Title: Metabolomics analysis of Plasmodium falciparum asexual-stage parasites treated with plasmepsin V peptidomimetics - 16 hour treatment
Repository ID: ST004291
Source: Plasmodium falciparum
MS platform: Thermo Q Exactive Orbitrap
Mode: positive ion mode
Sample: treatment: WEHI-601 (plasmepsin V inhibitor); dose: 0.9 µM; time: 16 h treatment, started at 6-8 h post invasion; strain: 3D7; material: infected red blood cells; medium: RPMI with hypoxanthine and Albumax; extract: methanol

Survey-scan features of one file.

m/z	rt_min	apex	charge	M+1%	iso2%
268.190	27.91	1.2e5	-	-	-
153.127	27.91	1.1e5	-	-	-
566.427	27.92	2.2e5	-	-	-
405.198	27.92	2.2e5	-	-	-
499.402	27.94	2.2e5	-	-	-
121.072	27.94	1.2e5	-	-	-
144.982	27.94	1.1e5	-	-	-
239.162	27.95	2.3e5	-	-	-
262.164	27.97	1.5e5	-	-	-
183.078	27.97	1.2e5	-	-	-
169.876	27.97	9.2e4	-	-	-
340.829	27.98	3.0e5	-	-	-
308.279	27.98	1.4e5	-	-	-
215.175	28.00	2.9e5	-	-	-
138.091	28.01	1.4e5	-	-	-
725.571	28.04	2.5e5	-	-	-
310.242	28.06	3.3e5	-	-	-
452.358	28.07	3.3e5	-	-	-
435.333	28.09	3.0e5	-	-	-
680.450	28.09	2.4e5	-	-	-
340.101	28.11	1.7e5	-	-	-
453.089	28.12	2.5e5	-	-	-
497.337	28.12	1.8e5	-	-	-
401.264	28.17	2.0e5	-	-	-
97.684	28.18	2.0e5	-	-	-
227.130	28.18	1.9e5	-	-	-
100.109	28.26	2.8e5	-	-	-
704.502	28.27	2.0e5	-	-	-
226.180	28.27	1.7e5	-	-	-
725.572	28.27	1.4e5	-	-	-
454.848	28.32	2.9e5	-	-	-
332.257	28.38	2.4e5	-	-	-
227.152	28.38	1.9e5	-	-	-
276.196	28.40	1.7e5	-	-	-
129.102	28.41	8.3e4	-	-	-
231.185	28.43	1.9e5	-	-	-
357.282	28.43	1.6e5	-	-	-
461.856	28.43	8.2e4	-	-	-
340.093	28.44	1.7e5	-	-	-
213.178	28.44	1.2e5	-	-	-
326.281	28.44	5.5e4	-	-	-
227.199	28.46	1.7e5	-	-	-
227.213	28.47	1.7e5	-	-	-
400.243	28.47	1.4e5	-	-	-
227.131	28.47	1.4e5	-	-	-
393.863	28.47	1.1e5	-	-	-
158.154	28.47	1.1e5	-	-	-
199.169	28.49	8.2e4	-	-	-
453.221	28.49	8.2e4	-	-	-
168.123	28.49	7.1e4	-	-	-
497.337	28.49	6.9e4	-	-	-
158.096	28.50	9.3e4	-	-	-
150.091	28.50	8.4e4	-	-	-
217.180	28.50	6.4e4	-	-	-
136.075	28.52	7.0e4	-	-	-
179.064	28.54	6.4e4	-	-	-
229.144	28.54	4.5e4	-	-	-
706.335	28.54	3.6e4	-	-	-
112.050	28.55	5.5e4	-	-	-
163.075	28.55	3.8e4	-	-	-
245.201	28.55	3.3e4	-	-	-
177.054	28.55	3.3e4	-	-	-
120.055	28.57	8.7e4	-	-	-
230.247	28.57	4.4e4	-	-	-
235.119	28.58	1.6e5	-	-	-
317.172	28.58	3.2e4	-	-	-
165.066	28.62	1.5e5	-	-	-
227.145	28.62	3.7e4	-	-	-
664.347	28.62	3.5e4	-	-	-
195.112	28.62	3.4e4	-	-	-
225.196	28.63	4.2e4	-	-	-
222.112	28.65	6.2e4	-	-	-
748.326	28.65	4.4e4	-	-	-
633.346	28.65	3.8e4	-	-	-
453.892	28.65	3.5e4	-	-	-
453.429	28.65	3.5e4	-	-	-
528.498	28.65	3.4e4	-	-	-
1074.738	28.65	3.3e4	-	-	-
696.819	28.67	3.4e4	-	-	-
144.080	28.67	3.2e4	-	-	-
121.072	28.70	1.9e5	-	-	-
453.410	28.70	5.7e4	-	-	-
150.112	28.70	3.4e4	-	-	-
885.292	28.72	3.3e4	-	-	-
843.301	28.75	4.2e4	-	-	-
122.081	28.76	3.3e4	-	-	-
156.081	28.78	3.2e4	-	-	-
148.039	28.80	3.5e4	-	-	-
592.833	28.81	4.0e4	-	-	-
475.872	28.81	3.9e4	-	-	-
612.836	28.86	4.2e4	-	-	-
130.966	28.88	9.3e4	-	-	-
118.086	28.88	4.9e4	-	-	-
217.180	28.88	4.0e4	-	-	-
138.066	28.88	3.6e4	-	-	-
235.136	28.90	3.3e4	-	-	-
853.792	28.91	5.6e4	-	-	-
453.410	28.93	5.2e4	-	-	-
187.999	28.94	3.2e4	-	-	-
340.192	28.96	5.2e4	-	-	-
